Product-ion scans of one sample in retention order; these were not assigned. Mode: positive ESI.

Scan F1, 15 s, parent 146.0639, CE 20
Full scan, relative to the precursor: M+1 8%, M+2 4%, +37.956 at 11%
strong (>30%): 104.107 104.114

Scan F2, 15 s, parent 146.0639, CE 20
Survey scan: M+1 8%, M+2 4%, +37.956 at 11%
strong (>30%): 101.040 108.050

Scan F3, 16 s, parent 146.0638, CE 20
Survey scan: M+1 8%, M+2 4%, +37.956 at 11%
strong (>30%): 104.109 130.164 132.105 146.062

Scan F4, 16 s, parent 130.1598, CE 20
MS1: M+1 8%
strong (>30%): 102.892

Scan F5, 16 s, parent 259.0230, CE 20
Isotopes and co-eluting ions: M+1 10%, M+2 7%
strong (>30%): 104.111 114.950 119.038 123.084 143.062 145.842 155.109 162.054

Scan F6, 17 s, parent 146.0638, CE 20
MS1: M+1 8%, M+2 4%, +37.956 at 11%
strong (>30%): 101.048 106.039 132.081

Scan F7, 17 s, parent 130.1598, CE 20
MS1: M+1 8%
strong (>30%): 130.069

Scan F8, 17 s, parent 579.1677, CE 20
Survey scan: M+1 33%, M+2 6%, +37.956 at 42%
strong (>30%): 287.053
medium (5-30%): 139.038 288.063 433.111
weak (<5%): 104.993 121.033 129.037 129.051 186.056 247.060 277.082 286.926 287.022 290.053 329.162 434.095 435.103

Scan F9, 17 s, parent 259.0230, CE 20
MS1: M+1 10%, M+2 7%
strong (>30%): 135.048 159.116 159.977 169.077 169.095 228.045
medium (5-30%): 100.074 104.109 109.034 121.123 132.071

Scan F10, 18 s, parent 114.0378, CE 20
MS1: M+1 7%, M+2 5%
strong (>30%): 114.046

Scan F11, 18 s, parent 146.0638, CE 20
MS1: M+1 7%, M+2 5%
strong (>30%): 118.033 129.039 146.064

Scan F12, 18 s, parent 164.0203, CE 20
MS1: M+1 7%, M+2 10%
strong (>30%): 105.036 118.038
medium (5-30%): 103.061 117.060 120.082 150.053

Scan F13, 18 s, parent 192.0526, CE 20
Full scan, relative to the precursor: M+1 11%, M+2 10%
strong (>30%): 105.038 108.907 111.028 112.079 114.033 114.041 117.035 119.030 128.053 128.061 130.047 133.029 133.061 142.848 146.062 178.032

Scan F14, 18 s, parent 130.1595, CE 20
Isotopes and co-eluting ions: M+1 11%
strong (>30%): 128.051

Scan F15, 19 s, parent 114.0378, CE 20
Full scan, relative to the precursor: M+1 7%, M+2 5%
strong (>30%): 114.037 114.048

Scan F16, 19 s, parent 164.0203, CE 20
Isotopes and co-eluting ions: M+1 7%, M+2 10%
strong (>30%): 105.031
medium (5-30%): 100.073 103.058 105.008 105.044 106.046 107.031 119.048 119.057 119.088 120.089

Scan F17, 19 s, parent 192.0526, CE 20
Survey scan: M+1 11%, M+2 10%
strong (>30%): 105.066 114.036 119.062 121.028 123.039 128.058 133.070 153.101 176.053

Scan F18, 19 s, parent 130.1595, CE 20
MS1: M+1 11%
strong (>30%): 130.158

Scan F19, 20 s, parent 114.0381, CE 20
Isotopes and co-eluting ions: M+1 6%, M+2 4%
strong (>30%): 114.042
medium (5-30%): 103.047

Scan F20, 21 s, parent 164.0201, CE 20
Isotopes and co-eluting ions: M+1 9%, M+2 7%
strong (>30%): 105.035
medium (5-30%): 103.056 105.069 119.045

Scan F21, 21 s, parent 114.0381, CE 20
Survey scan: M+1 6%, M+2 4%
strong (>30%): 114.037

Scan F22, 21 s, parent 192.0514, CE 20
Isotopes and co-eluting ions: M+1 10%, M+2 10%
strong (>30%): 105.032 111.081 114.041 119.055 128.052 131.054
medium (5-30%): 104.055 109.104 117.074 119.048 120.080 128.060 138.055 174.056 174.104

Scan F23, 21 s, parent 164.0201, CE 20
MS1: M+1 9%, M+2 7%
strong (>30%): 103.053 105.036 105.042 150.067 152.047

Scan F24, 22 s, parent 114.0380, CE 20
strong (>30%): 108.142
medium (5-30%): 108.101

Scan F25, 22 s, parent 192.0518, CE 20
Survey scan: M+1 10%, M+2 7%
strong (>30%): 107.051 114.030 114.036 121.061 133.100 135.076 146.058

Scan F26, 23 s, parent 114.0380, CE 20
strong (>30%): 114.040

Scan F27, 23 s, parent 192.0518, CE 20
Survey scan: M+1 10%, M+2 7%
strong (>30%): 110.091 112.953 146.058 147.029 165.014

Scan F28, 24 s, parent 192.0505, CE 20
strong (>30%): 107.091 128.057
medium (5-30%): 128.005

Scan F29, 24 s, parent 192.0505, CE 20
strong (>30%): 135.045
medium (5-30%): 105.080 108.909 111.983 113.027 115.054 123.068 149.941

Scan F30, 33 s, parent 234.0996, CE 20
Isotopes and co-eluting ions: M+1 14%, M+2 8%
strong (>30%): 114.958 141.073 149.019 149.027 155.970 170.099
medium (5-30%): 100.022 101.042 108.056 108.086 109.085 109.991 114.948 114.988 119.078 119.092 122.037 126.038 128.056 147.127 152.068 184.121

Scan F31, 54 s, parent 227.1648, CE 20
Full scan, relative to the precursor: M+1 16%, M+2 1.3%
strong (>30%): 111.044 125.059
medium (5-30%): 100.119 103.065 107.091 108.094 110.071 122.009 135.074 136.079 156.089 163.136 167.067

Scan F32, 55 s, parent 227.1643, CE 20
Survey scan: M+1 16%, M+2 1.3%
strong (>30%): 111.039 111.084 119.080 121.092 125.065 127.078 153.127
medium (5-30%): 117.065

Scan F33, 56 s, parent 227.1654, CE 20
strong (>30%): 110.066 111.042 111.051 117.067 125.056 125.068 136.115 145.095 173.127

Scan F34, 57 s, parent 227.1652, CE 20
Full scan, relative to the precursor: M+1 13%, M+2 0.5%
strong (>30%): 105.074 111.044 111.050 130.023 153.107 163.113 171.150

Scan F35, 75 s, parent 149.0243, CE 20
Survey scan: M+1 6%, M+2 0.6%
strong (>30%): 103.595 106.077

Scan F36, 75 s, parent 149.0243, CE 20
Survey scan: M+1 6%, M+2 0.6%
strong (>30%): 149.023

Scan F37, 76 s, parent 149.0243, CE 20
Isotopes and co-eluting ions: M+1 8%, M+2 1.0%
strong (>30%): 122.037

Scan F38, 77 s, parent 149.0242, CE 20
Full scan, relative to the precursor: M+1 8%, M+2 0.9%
strong (>30%): 149.019 149.028

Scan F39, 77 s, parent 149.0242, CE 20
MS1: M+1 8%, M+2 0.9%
strong (>30%): 147.633

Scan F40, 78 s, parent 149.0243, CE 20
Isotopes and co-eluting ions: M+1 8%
strong (>30%): 110.073

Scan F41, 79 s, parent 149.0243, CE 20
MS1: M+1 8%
strong (>30%): 136.057

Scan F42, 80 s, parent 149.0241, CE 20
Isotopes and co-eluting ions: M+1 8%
strong (>30%): 131.079

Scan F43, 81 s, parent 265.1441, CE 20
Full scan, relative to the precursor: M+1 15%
strong (>30%): 149.023
medium (5-30%): 121.028 150.025
weak (<5%): 148.978 223.116

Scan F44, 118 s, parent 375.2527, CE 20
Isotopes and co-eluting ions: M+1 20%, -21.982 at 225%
strong (>30%): 105.074 109.106 119.090 121.047 145.104 154.065 154.078 158.074 173.138
medium (5-30%): 105.064 109.064 121.070 122.106 128.063 133.097 139.868 145.092 156.098 162.133 185.140 211.146 234.885 305.203

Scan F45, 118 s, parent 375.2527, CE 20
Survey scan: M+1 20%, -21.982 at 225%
strong (>30%): 105.072 129.069 135.124 149.027 157.095 161.099 169.110
medium (5-30%): 106.075 107.084 117.066 119.083 121.094 131.076 131.089 134.112 135.109 141.068 145.100 149.019 152.960 157.110 159.112 163.114 187.118 216.102 239.182 258.865 278.198

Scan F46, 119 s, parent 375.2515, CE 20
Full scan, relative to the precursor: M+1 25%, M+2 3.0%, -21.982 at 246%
strong (>30%): 131.074 375.256
medium (5-30%): 103.058 106.076 107.085 116.987 117.073 119.085 128.059 133.101 137.131 139.104 147.113 157.103 171.122 183.124 211.146 289.195 348.158
weak (<5%): 119.093 121.106 131.104 142.080 143.090 197.095 212.120 225.119 225.174

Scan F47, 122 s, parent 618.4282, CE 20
strong (>30%): 107.079 113.091 119.084 133.100 145.104 147.116 157.095 159.109 160.091 171.115 172.123 197.129 209.133 221.150 225.154 233.145 285.176 367.266 601.200 618.424
medium (5-30%): 125.092 173.131 179.148 183.119 223.142 239.147 251.193 257.192

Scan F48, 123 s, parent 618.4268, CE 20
strong (>30%): 107.077 119.089 123.080 133.099 147.083 159.113 163.071 167.095 197.023 197.134 199.143 211.148 225.152 233.150 259.137
medium (5-30%): 109.100 147.123 155.110 157.105 164.146 167.106 171.112 182.116 198.132 221.125 221.160 223.144 618.423

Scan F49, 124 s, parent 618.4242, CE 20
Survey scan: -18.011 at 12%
strong (>30%): 109.103 145.099 147.112 147.119 160.119 163.111 171.107 171.129 173.125 181.116 187.137 195.121 197.131 209.126 211.146 215.145 219.126 225.123 225.150 233.158 255.173 270.204 274.190 490.355
medium (5-30%): 183.122 208.123 231.182 249.168

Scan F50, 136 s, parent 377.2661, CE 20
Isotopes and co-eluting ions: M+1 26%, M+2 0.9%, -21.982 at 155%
strong (>30%): 118.051 131.081 180.098 275.197 284.131

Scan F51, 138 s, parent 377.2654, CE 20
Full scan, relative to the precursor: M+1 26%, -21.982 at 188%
strong (>30%): 136.123 141.948 163.088 167.114 259.864 370.124 377.261

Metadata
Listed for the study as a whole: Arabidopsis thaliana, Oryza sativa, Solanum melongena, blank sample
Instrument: Waters XEVO-G2QTOF
Dataset: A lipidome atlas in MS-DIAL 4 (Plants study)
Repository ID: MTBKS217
